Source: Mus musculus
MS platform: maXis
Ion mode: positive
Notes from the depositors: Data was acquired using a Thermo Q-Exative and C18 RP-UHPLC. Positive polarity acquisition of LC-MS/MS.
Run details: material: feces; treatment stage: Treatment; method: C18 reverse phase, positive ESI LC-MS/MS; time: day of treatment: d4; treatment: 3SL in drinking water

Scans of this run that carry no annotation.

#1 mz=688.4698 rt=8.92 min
- 99.0780 | 37,
- 115.0712 | 28,
- 117.0882 | 87,
- 157.1001 | 21,
- 157.1313 | 19,
- 175.1289 | 44,
- 215.1414 | 34,
- 233.1704 | 24,
- 331.2011 | 37,
- 389.2418 | 65,
- 411.2246 | 23,
- 424.2544 | 20,
- 429.2730 | 20,
- 445.2626 | 24,
- 447.2794 | 100,
- 448.2810 | 22,
- 490.2612 | 21,
- 505.3242 | 90,
- 506.3283 | 36,
- 537.2593 | 19,
- 563.3632 | 95,
- 564.3698 | 22,
- 603.4010 | 18,
- 619.3837 | 24,
- 621.4047 | 62,
- 623.4124 | 20,
- 630.0724 | 18,
- 630.4045 | 25,
- 634.0756 | 20,
- 677.4279 | 20,
- 679.4459 | 28,
- 680.4391 | 26,
- 684.7482 | 22

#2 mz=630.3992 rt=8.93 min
- 117.0895 | 6,
- 233.0733 | 6,
- 313.1844 | 7,
- 327.2142 | 6,
- 331.0927 | 6,
- 331.2001 | 11,
- 343.2080 | 8,
- 352.2045 | 8,
- 363.1585 | 6,
- 375.2240 | 7,
- 390.2395 | 6,
- 393.2010 | 9,
- 433.2654 | 7,
- 447.2753 | 12,
- 447.7413 | 7,
- 477.1234 | 6,
- 496.3174 | 7,
- 505.3237 | 8,
- 561.3743 | 6,
- 563.3619 | 8,
- 592.8428 | 6,
- 621.4097 | 8,
- 627.3720 | 9,
- 627.7066 | 11,
- 628.0512 | 11,
- 628.3663 | 19,
- 628.6349 | 9,
- 630.3923 | 100

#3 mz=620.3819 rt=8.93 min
- 89.0572 | 6,
- 115.0715 | 9,
- 117.0882 | 9,
- 131.0653 | 8,
- 173.1016 | 7,
- 324.1812 | 7,
- 351.2240 | 8,
- 359.2420 | 6,
- 371.2344 | 6,
- 373.2317 | 7,
- 389.2353 | 16,
- 390.2372 | 7,
- 393.9636 | 8,
- 395.9523 | 6,
- 430.2773 | 6,
- 433.2785 | 6,
- 447.2728 | 8,
- 454.2812 | 6,
- 475.9917 | 9,
- 476.2990 | 6,
- 477.9772 | 9,
- 507.3389 | 8,
- 539.9908 | 19,
- 540.9935 | 6,
- 556.6833 | 6,
- 558.0108 | 13,
- 563.8449 | 7,
- 564.3785 | 6,
- 577.3487 | 8,
- 579.3708 | 7,
- 593.3582 | 7,
- 607.3896 | 7,
- 617.1926 | 6,
- 617.4495 | 9,
- 620.3822 | 100

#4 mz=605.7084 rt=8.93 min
- 103.0393 | 8,
- 115.0715 | 7,
- 120.9845 | 7,
- 151.0631 | 7,
- 158.0695 | 8,
- 175.1309 | 10,
- 184.8784 | 10,
- 186.1260 | 7,
- 196.1313 | 7,
- 224.1288 | 8,
- 309.1065 | 11,
- 313.1862 | 8,
- 319.1405 | 9,
- 322.2370 | 7,
- 344.2159 | 7,
- 347.1637 | 12,
- 371.2284 | 10,
- 377.1731 | 9,
- 389.2321 | 11,
- 403.2161 | 7,
- 411.2761 | 7,
- 426.8256 | 10,
- 429.2811 | 9,
- 432.2465 | 7,
- 444.2023 | 8,
- 474.7947 | 10,
- 477.3015 | 8,
- 487.3122 | 7,
- 495.3008 | 8,
- 505.3192 | 15,
- 506.3292 | 8,
- 507.3016 | 11,
- 563.3642 | 10,
- 583.3553 | 7,
- 603.3674 | 9,
- 605.7099 | 100

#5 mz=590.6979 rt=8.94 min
- 87.0412 | 24,
- 103.0383 | 13,
- 114.0353 | 18,
- 137.1053 | 13,
- 160.1558 | 11,
- 175.0983 | 13,
- 293.2102 | 13,
- 329.1864 | 11,
- 335.1400 | 11,
- 361.1945 | 17,
- 372.2590 | 11,
- 373.1959 | 11,
- 402.2469 | 12,
- 405.1971 | 15,
- 409.2585 | 11,
- 411.2476 | 12,
- 447.2790 | 21,
- 463.2755 | 12,
- 503.3152 | 12,
- 505.3118 | 15,
- 507.3004 | 12,
- 562.3374 | 12,
- 571.3564 | 14,
- 571.6889 | 19,
- 571.7195 | 12,
- 572.0314 | 20,
- 587.3521 | 13,
- 588.0220 | 11,
- 590.6953 | 100

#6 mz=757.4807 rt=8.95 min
- 99.0772 | 3,
- 103.0371 | 2,
- 117.0851 | 4,
- 157.1122 | 2,
- 166.0864 | 2,
- 175.1277 | 3,
- 224.1106 | 2,
- 232.1059 | 2,
- 233.1701 | 4,
- 235.2206 | 1,
- 268.1604 | 2,
- 331.1659 | 2,
- 332.2045 | 2,
- 384.2826 | 2,
- 389.2109 | 2,
- 389.2436 | 2,
- 447.2549 | 2,
- 447.2962 | 2,
- 491.3880 | 2,
- 505.2760 | 2,
- 505.3249 | 3,
- 544.1044 | 2,
- 641.4252 | 2,
- 674.2473 | 2,
- 690.4572 | 3,
- 697.4532 | 3,
- 708.7745 | 3,
- 728.4771 | 8,
- 728.9772 | 2,
- 737.4679 | 2,
- 738.4557 | 2,
- 755.4405 | 5,
- 757.4803 | 100

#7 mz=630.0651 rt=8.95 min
- 101.0950 | 7,
- 103.0573 | 8,
- 117.0906 | 7,
- 133.0817 | 8,
- 195.1093 | 7,
- 331.2023 | 8,
- 336.1729 | 7,
- 343.2144 | 7,
- 345.2320 | 7,
- 389.2401 | 10,
- 447.2775 | 9,
- 490.3133 | 7,
- 491.3085 | 7,
- 495.2715 | 6,
- 498.2893 | 6,
- 516.8364 | 8,
- 604.3574 | 7,
- 605.3692 | 9,
- 610.3725 | 7,
- 611.3423 | 7,
- 612.3907 | 8,
- 621.4023 | 9,
- 627.3671 | 9,
- 627.7112 | 8,
- 628.0483 | 16,
- 628.4510 | 9,
- 630.0601 | 100

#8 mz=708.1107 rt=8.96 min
- 117.0891 | 7,
- 133.0808 | 16,
- 144.0736 | 12,
- 175.1259 | 6,
- 313.1887 | 6,
- 333.1811 | 7,
- 352.2039 | 5,
- 360.6973 | 6,
- 374.2147 | 6,
- 393.2013 | 6,
- 395.7169 | 7,
- 433.2411 | 5,
- 441.2579 | 6,
- 456.2568 | 6,
- 463.2986 | 6,
- 477.2514 | 7,
- 491.2880 | 8,
- 510.2852 | 6,
- 521.3290 | 9,
- 542.3303 | 6,
- 579.8307 | 6,
- 624.3753 | 6,
- 641.3702 | 8,
- 649.0921 | 8,
- 649.4198 | 6,
- 653.4188 | 9,
- 667.4057 | 8,
- 670.4401 | 17,
- 670.9412 | 7,
- 690.4415 | 6,
- 695.4455 | 6,
- 706.0825 | 6,
- 706.4501 | 23,
- 708.1098 | 100

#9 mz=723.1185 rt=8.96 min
- 87.0392 | 6,
- 122.0603 | 6,
- 151.0580 | 6,
- 158.1253 | 7,
- 166.0857 | 11,
- 188.0964 | 10,
- 201.0983 | 6,
- 212.1243 | 6,
- 271.1473 | 8,
- 329.2436 | 6,
- 343.1670 | 6,
- 373.2323 | 6,
- 382.2160 | 12,
- 410.7633 | 6,
- 498.3152 | 7,
- 521.3021 | 7,
- 534.3411 | 6,
- 580.3408 | 6,
- 609.3641 | 7,
- 623.3701 | 7,
- 637.3879 | 6,
- 651.4196 | 6,
- 663.4189 | 6,
- 663.7560 | 13,
- 664.4323 | 9,
- 668.1032 | 7,
- 683.4303 | 6,
- 685.4219 | 6,
- 693.7991 | 6,
- 708.4535 | 6,
- 720.0963 | 7,
- 720.4565 | 11,
- 720.9681 | 7,
- 721.0941 | 9,
- 721.4739 | 46,
- 723.1202 | 100

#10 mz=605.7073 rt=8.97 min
- 87.0422 | 21,
- 103.0399 | 18,
- 108.0818 | 34,
- 115.0707 | 24,
- 117.0878 | 20,
- 151.0874 | 18,
- 167.8073 | 20,
- 313.1896 | 18,
- 338.1898 | 28,
- 345.1973 | 17,
- 349.1772 | 25,
- 374.2164 | 19,
- 377.1649 | 22,
- 389.2422 | 28,
- 404.2303 | 18,
- 429.2644 | 20,
- 476.7856 | 18,
- 478.2915 | 19,
- 482.7975 | 22,
- 490.7912 | 31,
- 491.1897 | 18,
- 510.3175 | 27,
- 519.3107 | 37,
- 519.7935 | 22,
- 534.8375 | 18,
- 538.3326 | 20,
- 547.2546 | 22,
- 547.2954 | 23,
- 563.3531 | 31,
- 570.3629 | 20,
- 586.3707 | 29,
- 595.3421 | 20,
- 603.4093 | 18,
- 605.7043 | 100

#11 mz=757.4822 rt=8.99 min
- 117.0533 | 4,
- 144.0751 | 2,
- 150.0950 | 2,
- 233.1676 | 3,
- 329.2447 | 3,
- 331.1975 | 3,
- 332.2056 | 3,
- 374.2223 | 3,
- 389.2048 | 3,
- 389.2436 | 7,
- 433.2688 | 3,
- 440.2484 | 3,
- 447.2439 | 3,
- 447.2784 | 3,
- 448.2451 | 3,
- 505.2961 | 3,
- 556.8138 | 4,
- 593.3845 | 3,
- 620.3735 | 2,
- 621.3735 | 3,
- 622.8964 | 3,
- 679.4298 | 2,
- 690.5118 | 4,
- 697.4013 | 3,
- 697.4412 | 5,
- 697.7880 | 3,
- 722.4404 | 2,
- 727.4219 | 3,
- 728.4747 | 5,
- 728.9825 | 4,
- 737.4608 | 3,
- 738.4348 | 3,
- 738.4855 | 3,
- 754.4396 | 2,
- 755.4389 | 5,
- 757.4811 | 100

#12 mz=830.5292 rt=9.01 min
- 108.0857 | 3,
- 115.0719 | 2,
- 117.0856 | 2,
- 156.0892 | 2,
- 157.0967 | 2,
- 175.1325 | 4,
- 186.1196 | 2,
- 205.1020 | 2,
- 361.2217 | 2,
- 389.2416 | 2,
- 419.2173 | 2,
- 429.2804 | 2,
- 433.2144 | 2,
- 447.2507 | 2,
- 447.2847 | 2,
- 467.3034 | 2,
- 477.2559 | 3,
- 496.3158 | 2,
- 505.3221 | 2,
- 525.3376 | 3,
- 535.3068 | 2,
- 554.3579 | 2,
- 561.3394 | 2,
- 563.3555 | 2,
- 583.3769 | 2,
- 612.4095 | 2,
- 651.3901 | 2,
- 709.4130 | 2,
- 709.4454 | 2,
- 767.4651 | 2,
- 786.1371 | 2,
- 786.1793 | 2,
- 786.8173 | 2,
- 828.5376 | 2,
- 829.0182 | 2,
- 830.5278 | 100

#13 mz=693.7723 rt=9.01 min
- 108.0842 | 4,
- 110.9929 | 4,
- 117.0897 | 6,
- 133.0815 | 5,
- 144.0848 | 4,
- 157.1218 | 6,
- 175.1293 | 5,
- 215.1560 | 4,
- 233.1699 | 5,
- 313.1972 | 4,
- 389.2443 | 5,
- 405.2418 | 4,
- 426.2305 | 5,
- 433.2553 | 6,
- 449.2580 | 5,
- 461.2910 | 6,
- 477.2508 | 5,
- 483.2890 | 4,
- 507.3049 | 6,
- 623.4379 | 4,
- 634.0714 | 9,
- 634.4047 | 11,
- 634.7441 | 7,
- 674.0832 | 6,
- 677.4319 | 4,
- 681.4260 | 4,
- 683.4108 | 4,
- 691.7419 | 6,
- 691.8502 | 4,
- 692.0822 | 5,
- 693.7715 | 100

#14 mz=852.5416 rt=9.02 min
- 79.0667 | 3,
- 102.0411 | 3,
- 108.0797 | 4,
- 117.0889 | 3,
- 146.1082 | 3,
- 157.1067 | 3,
- 175.1297 | 3,
- 186.1172 | 4,
- 191.0867 | 3,
- 223.1217 | 3,
- 255.1520 | 3,
- 262.1601 | 3,
- 267.1436 | 2,
- 313.1860 | 2,
- 389.2368 | 3,
- 391.2155 | 3,
- 401.2361 | 4,
- 404.2001 | 2,
- 447.2855 | 5,
- 463.2687 | 3,
- 480.3084 | 2,
- 517.8199 | 3,
- 573.3271 | 3,
- 681.5204 | 2,
- 746.8055 | 2,
- 748.7788 | 3,
- 753.4444 | 3,
- 772.2145 | 3,
- 797.5320 | 2,
- 816.0923 | 2,
- 823.5043 | 3,
- 824.0379 | 3,
- 835.5728 | 2,
- 849.8650 | 2,
- 852.5427 | 100

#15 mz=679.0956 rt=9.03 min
- 87.0426 | 3,
- 108.0855 | 4,
- 115.0735 | 6,
- 133.0832 | 5,
- 144.0752 | 4,
- 175.1256 | 3,
- 197.1086 | 3,
- 271.7835 | 3,
- 278.1455 | 4,
- 363.1824 | 3,
- 402.2458 | 4,
- 411.7361 | 5,
- 421.2402 | 6,
- 447.2787 | 6,
- 462.2715 | 3,
- 476.2630 | 4,
- 491.2609 | 4,
- 498.3035 | 4,
- 521.3116 | 3,
- 550.3326 | 4,
- 619.4001 | 3,
- 619.7411 | 4,
- 624.0637 | 3,
- 654.4246 | 3,
- 665.4388 | 4,
- 665.9079 | 3,
- 674.2059 | 3,
- 676.0718 | 5,
- 676.4105 | 4,
- 677.0577 | 4,
- 677.4128 | 8,
- 679.0955 | 100

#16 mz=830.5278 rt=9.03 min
- 103.0363 | 2,
- 108.0846 | 3,
- 115.0707 | 4,
- 115.0887 | 2,
- 117.0878 | 3,
- 137.1031 | 3,
- 156.1411 | 2,
- 175.1268 | 4,
- 186.1177 | 2,
- 205.1048 | 3,
- 244.1617 | 2,
- 313.1880 | 2,
- 317.2042 | 2,
- 361.1805 | 2,
- 389.2357 | 3,
- 438.2764 | 2,
- 448.2889 | 2,
- 456.9250 | 2,
- 463.3127 | 2,
- 467.3076 | 2,
- 467.7779 | 2,
- 505.3210 | 2,
- 545.3772 | 2,
- 563.3661 | 3,
- 641.4170 | 2,
- 680.4332 | 2,
- 709.4151 | 2,
- 737.4914 | 2,
- 767.4553 | 4,
- 771.8210 | 2,
- 786.1440 | 2,
- 786.5020 | 2,
- 786.8298 | 3,
- 801.5068 | 2,
- 802.3041 | 2,
- 830.5275 | 100

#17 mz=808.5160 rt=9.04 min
- 115.0700 | 3,
- 117.0883 | 3,
- 133.0822 | 2,
- 137.1031 | 2,
- 157.0987 | 1,
- 175.1290 | 4,
- 186.1178 | 2,
- 197.1184 | 1,
- 291.2066 | 1,
- 313.1933 | 1,
- 315.1469 | 1,
- 329.2318 | 2,
- 331.7237 | 1,
- 357.2246 | 1,
- 375.1889 | 2,
- 389.2372 | 3,
- 433.2260 | 1,
- 440.7872 | 1,
- 445.2606 | 2,
- 504.3145 | 1,
- 550.3280 | 2,
- 563.3662 | 1,
- 706.4250 | 1,
- 730.9338 | 1,
- 761.4620 | 1,
- 762.4552 | 1,
- 765.3783 | 1,
- 779.5189 | 2,
- 780.5206 | 2,
- 781.0227 | 1,
- 786.4905 | 3,
- 800.9927 | 1,
- 801.5160 | 1,
- 806.3741 | 1,
- 806.4877 | 2,
- 808.5154 | 100

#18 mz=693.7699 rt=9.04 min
- 97.0677 | 5,
- 103.0353 | 6,
- 201.1101 | 5,
- 201.1834 | 4,
- 232.1186 | 4,
- 245.1131 | 4,
- 294.1447 | 4,
- 313.1906 | 5,
- 331.1627 | 6,
- 354.0775 | 4,
- 359.2206 | 5,
- 367.6828 | 5,
- 368.1995 | 4,
- 446.2708 | 4,
- 447.2860 | 6,
- 489.2711 | 4,
- 496.8069 | 5,
- 535.8115 | 6,
- 542.3174 | 6,
- 563.3539 | 6,
- 564.3367 | 5,
- 577.8495 | 7,
- 621.4156 | 4,
- 634.7442 | 7,
- 668.7558 | 4,
- 681.4518 | 4,
- 691.4398 | 4,
- 691.8179 | 5,
- 692.0563 | 5,
- 693.7688 | 100

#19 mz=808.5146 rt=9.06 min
- 99.0792 | 2,
- 103.0352 | 3,
- 108.0818 | 3,
- 115.0740 | 3,
- 117.0864 | 2,
- 175.1291 | 3,
- 186.1198 | 2,
- 215.1449 | 1,
- 233.1655 | 2,
- 255.1462 | 1,
- 367.2718 | 1,
- 375.1888 | 3,
- 433.2585 | 3,
- 447.2742 | 2,
- 505.3257 | 2,
- 549.3141 | 2,
- 550.3203 | 2,
- 563.3705 | 2,
- 593.8937 | 1,
- 679.4372 | 1,
- 723.4324 | 2,
- 729.7349 | 1,
- 737.4813 | 1,
- 750.8071 | 1,
- 756.7955 | 3,
- 757.8339 | 1,
- 763.1626 | 1,
- 779.5218 | 3,
- 780.0199 | 2,
- 781.4816 | 3,
- 782.4843 | 1,
- 786.8402 | 1,
- 787.8302 | 1,
- 802.5095 | 1,
- 805.5139 | 2,
- 808.5128 | 100

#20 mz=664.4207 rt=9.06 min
- 87.0442 | 6,
- 115.0709 | 5,
- 117.0883 | 5,
- 133.0841 | 4,
- 175.1328 | 5,
- 186.1201 | 5,
- 233.1723 | 6,
- 361.9788 | 4,
- 389.2490 | 5,
- 403.2340 | 4,
- 405.2365 | 8,
- 411.2114 | 4,
- 419.2498 | 6,
- 439.2626 | 5,
- 446.2770 | 4,
- 447.2820 | 5,
- 489.3330 | 4,
- 510.8259 | 4,
- 519.3077 | 6,
- 585.3399 | 4,
- 597.3196 | 4,
- 609.3909 | 6,
- 643.3782 | 5,
- 661.7297 | 9,
- 664.4183 | 100

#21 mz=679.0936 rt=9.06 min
- 89.0588 | 8,
- 166.0884 | 10,
- 175.1341 | 7,
- 176.1283 | 5,
- 177.1074 | 6,
- 191.1218 | 4,
- 233.1693 | 4,
- 382.1001 | 5,
- 389.2377 | 5,
- 419.2532 | 6,
- 453.2683 | 5,
- 455.2519 | 6,
- 481.2589 | 5,
- 488.4012 | 4,
- 505.3212 | 8,
- 542.3279 | 5,
- 545.3602 | 4,
- 563.3514 | 5,
- 619.4005 | 5,
- 619.7272 | 6,
- 621.3905 | 5,
- 624.4127 | 5,
- 637.3932 | 6,
- 642.2794 | 5,
- 653.3896 | 5,
- 659.4163 | 7,
- 665.4362 | 5,
- 676.1835 | 6,
- 676.4048 | 6,
- 676.9185 | 5,
- 677.4824 | 4,
- 679.0943 | 100

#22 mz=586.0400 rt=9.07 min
- 145.0215 | 8,
- 197.1293 | 8,
- 299.1277 | 8,
- 301.1449 | 7,
- 313.1891 | 10,
- 316.1956 | 7,
- 333.1441 | 8,
- 376.1949 | 7,
- 377.1999 | 7,
- 389.2342 | 12,
- 433.2278 | 7,
- 447.2868 | 10,
- 460.2621 | 7,
- 473.2970 | 7,
- 482.3004 | 7,
- 493.2941 | 10,
- 503.3010 | 8,
- 504.1844 | 7,
- 537.3201 | 10,
- 559.3695 | 7,
- 573.3747 | 7,
- 581.3549 | 7,
- 582.8609 | 8,
- 586.0378 | 100

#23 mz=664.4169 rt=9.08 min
- 87.0409 | 5,
- 115.0710 | 4,
- 133.0814 | 7,
- 157.1171 | 5,
- 175.1244 | 3,
- 177.1088 | 6,
- 233.1714 | 3,
- 305.1461 | 6,
- 349.1729 | 4,
- 371.2292 | 4,
- 375.1932 | 4,
- 425.3048 | 3,
- 433.2565 | 5,
- 439.2414 | 5,
- 445.2627 | 4,
- 447.2781 | 5,
- 491.3003 | 3,
- 505.3120 | 6,
- 505.7953 | 4,
- 511.3069 | 4,
- 563.3690 | 4,
- 581.3403 | 4,
- 585.8609 | 5,
- 609.3928 | 9,
- 621.3967 | 3,
- 640.7867 | 3,
- 661.7349 | 7,
- 662.4193 | 4,
- 662.6478 | 4,
- 662.7228 | 4,
- 664.4156 | 100

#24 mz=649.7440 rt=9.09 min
- 133.0844 | 6,
- 175.1267 | 6,
- 195.0853 | 6,
- 254.1416 | 4,
- 313.1974 | 6,
- 319.1670 | 6,
- 331.1973 | 5,
- 338.0849 | 5,
- 347.1947 | 5,
- 349.1697 | 5,
- 382.2270 | 5,
- 421.1966 | 4,
- 429.2733 | 5,
- 435.2427 | 4,
- 451.2413 | 4,
- 463.2774 | 5,
- 477.2390 | 5,
- 477.2905 | 4,
- 505.2738 | 5,
- 505.3252 | 5,
- 534.2957 | 5,
- 567.3143 | 4,
- 592.8374 | 4,
- 621.4132 | 6,
- 647.3897 | 5,
- 647.7153 | 8,
- 649.7407 | 100

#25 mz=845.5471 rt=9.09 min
- 103.0360 | 2,
- 108.0835 | 2,
- 118.0955 | 2,
- 157.0982 | 2,
- 157.1221 | 2,
- 175.1321 | 3,
- 177.1079 | 4,
- 186.1168 | 3,
- 239.1481 | 2,
- 313.1953 | 2,
- 348.8276 | 2,
- 389.2365 | 2,
- 391.2274 | 3,
- 412.2390 | 3,
- 429.2766 | 2,
- 447.2746 | 4,
- 449.2787 | 2,
- 505.3263 | 4,
- 543.3292 | 2,
- 565.3312 | 4,
- 603.3743 | 2,
- 624.3830 | 2,
- 641.9295 | 2,
- 656.3899 | 2,
- 681.4349 | 3,
- 682.4174 | 2,
- 727.4625 | 2,
- 785.8376 | 4,
- 790.1726 | 2,
- 839.5166 | 2,
- 841.8820 | 8,
- 842.2267 | 7,
- 842.5644 | 4,
- 843.0229 | 2,
- 843.6952 | 3,
- 845.5483 | 100

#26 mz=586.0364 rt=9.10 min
- 103.0341 | 13,
- 117.0879 | 11,
- 157.0957 | 9,
- 166.0861 | 9,
- 175.1252 | 10,
- 187.0862 | 9,
- 194.0454 | 10,
- 257.1038 | 10,
- 283.1576 | 14,
- 317.1389 | 13,
- 375.2208 | 10,
- 389.2379 | 18,
- 402.7401 | 9,
- 423.2574 | 11,
- 432.2530 | 16,
- 445.2656 | 9,
- 447.2842 | 11,
- 454.2835 | 9,
- 477.2824 | 11,
- 494.2997 | 10,
- 538.1656 | 10,
- 542.9354 | 9,
- 549.3465 | 10,
- 583.3629 | 10,
- 584.3838 | 10,
- 586.0353 | 100

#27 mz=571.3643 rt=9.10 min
- 89.0593 | 7,
- 113.0922 | 8,
- 193.1188 | 8,
- 224.1489 | 7,
- 252.8703 | 8,
- 255.1460 | 7,
- 302.3026 | 8,
- 316.1591 | 7,
- 349.2064 | 13,
- 351.2451 | 7,
- 371.2296 | 7,
- 377.2016 | 11,
- 389.2418 | 11,
- 403.1910 | 9,
- 410.2424 | 7,
- 447.2808 | 7,
- 448.2856 | 9,
- 449.0995 | 8,
- 475.2997 | 8,
- 490.3167 | 8,
- 549.0716 | 7,
- 569.2883 | 7,
- 569.3380 | 11,
- 571.3609 | 100

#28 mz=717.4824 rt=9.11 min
- 99.0793 | 19,
- 115.0709 | 18,
- 117.0877 | 59,
- 133.0818 | 22,
- 157.1030 | 18,
- 157.1172 | 21,
- 166.0853 | 16,
- 175.1270 | 60,
- 186.1167 | 21,
- 233.1651 | 35,
- 244.1590 | 16,
- 255.1453 | 21,
- 273.1536 | 18,
- 313.1893 | 51,
- 331.1984 | 41,
- 371.2309 | 17,
- 382.1085 | 15,
- 389.2380 | 78,
- 390.2398 | 20,
- 429.2758 | 17,
- 445.2611 | 21,
- 447.2767 | 100,
- 469.7791 | 15,
- 491.3670 | 15,
- 503.3087 | 16,
- 505.3198 | 58,
- 506.3205 | 46,
- 545.3483 | 17,
- 561.3401 | 28,
- 563.3564 | 44,
- 564.3604 | 47,
- 621.4050 | 31,
- 622.4046 | 32,
- 658.0889 | 22,
- 678.4168 | 27,
- 679.4376 | 57

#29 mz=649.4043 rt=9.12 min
- 115.0692 | 3,
- 117.0870 | 7,
- 133.0775 | 6,
- 175.1279 | 4,
- 177.1062 | 4,
- 186.1159 | 4,
- 389.2376 | 5,
- 390.2532 | 3,
- 393.1956 | 3,
- 395.2312 | 4,
- 411.2389 | 3,
- 419.2504 | 3,
- 447.2729 | 3,
- 449.2491 | 4,
- 461.2674 | 4,
- 498.2846 | 4,
- 507.2917 | 4,
- 534.3035 | 4,
- 545.3390 | 3,
- 556.8219 | 4,
- 563.3488 | 4,
- 565.3403 | 3,
- 592.3491 | 3,
- 595.3463 | 3,
- 607.3790 | 4,
- 611.3372 | 3,
- 627.3832 | 3,
- 637.3539 | 3,
- 646.7224 | 3,
- 647.0466 | 10,
- 647.1328 | 5,
- 647.4466 | 3,
- 647.7007 | 3,
- 649.4040 | 100

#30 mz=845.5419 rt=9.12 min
- 60.0375 | 2,
- 88.0449 | 3,
- 115.0712 | 4,
- 144.0808 | 3,
- 175.1259 | 5,
- 186.1165 | 3,
- 333.1818 | 3,
- 338.1893 | 2,
- 389.2326 | 6,
- 437.2500 | 2,
- 447.2825 | 2,
- 449.2764 | 2,
- 451.9455 | 2,
- 505.2780 | 3,
- 505.3169 | 2,
- 563.3588 | 5,
- 681.4213 | 3,
- 698.4363 | 2,
- 721.7706 | 2,
- 739.4495 | 3,
- 741.8128 | 2,
- 750.5012 | 2,
- 751.4747 | 2,
- 758.3092 | 2,
- 785.4796 | 4,
- 790.4949 | 3,
- 816.0067 | 2,
- 841.5391 | 4,
- 841.8764 | 6,
- 842.2227 | 10,
- 842.5379 | 4,
- 842.5814 | 4,
- 842.8782 | 7,
- 843.2167 | 2,
- 843.9709 | 2,
- 845.5403 | 100
